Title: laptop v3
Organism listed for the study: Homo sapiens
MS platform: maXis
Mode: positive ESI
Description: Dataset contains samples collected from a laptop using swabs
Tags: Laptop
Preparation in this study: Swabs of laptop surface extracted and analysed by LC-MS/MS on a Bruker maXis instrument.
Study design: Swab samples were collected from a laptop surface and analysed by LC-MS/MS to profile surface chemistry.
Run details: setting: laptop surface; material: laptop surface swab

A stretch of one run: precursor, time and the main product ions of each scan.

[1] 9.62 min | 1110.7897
226.9521:999 430.9128:731 838.8370:553 702.8594:510 634.8814:474 566.8925:406 362.9297:336 770.8529:333 498.9000:309 974.8138:214 158.9635:192 431.9116:143 567.8967:122 1042.8099:122

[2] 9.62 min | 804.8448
226.9512:999 362.9248:358 430.9129:294 566.8895:224 702.8643:207 498.8993:195 770.8497:162 634.8771:114 158.9634:113 294.9426:98 227.9583:61 363.9111:51 265.9599:50 391.4375:50

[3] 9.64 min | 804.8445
226.9524:999 430.9144:575 362.9266:450 158.9636:274 566.8920:240 498.9002:140 702.8654:135 634.8600:121 634.8876:118 801.5826:116 294.9409:104 770.8342:92 770.8849:80 160.9777:76

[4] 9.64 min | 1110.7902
430.9158:999 226.9513:896 498.9007:609 634.8731:599 566.8893:519 838.8339:496 362.9296:439 702.8563:398 906.8236:375 294.9344:329 872.8159:321 703.8630:290 974.8240:265 158.9664:247

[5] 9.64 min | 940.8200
226.9513:999 430.9152:542 362.9299:431 634.8828:272 702.8639:259 566.8802:203 294.9352:188 158.9634:184 770.8459:175 227.9536:155 432.9143:142 431.9109:140 838.8428:138 906.8077:136

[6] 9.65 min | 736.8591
226.9510:999 430.9098:487 362.9257:317 566.8871:236 634.8719:172 702.8541:172 158.9659:149 431.9180:143 363.9449:136 265.9610:131 498.9010:131 722.0729:98 126.9244:79 564.8970:71

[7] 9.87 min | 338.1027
338.1050:999 203.0176:725 276.8686:678 273.1127:619 236.8202:606 132.9720:571 153.0323:571 147.9027:559 203.8997:547 244.8373:535 173.8951:523 207.8658:500 257.1068:500 321.3368:500

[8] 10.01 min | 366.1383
366.1384:999 167.8157:225 211.0373:214 228.9336:214 163.1143:203 239.0564:186 252.1631:182 299.8776:178 301.1566:178 197.1530:175 217.9687:168 267.8474:168 214.0437:164 284.1122:164
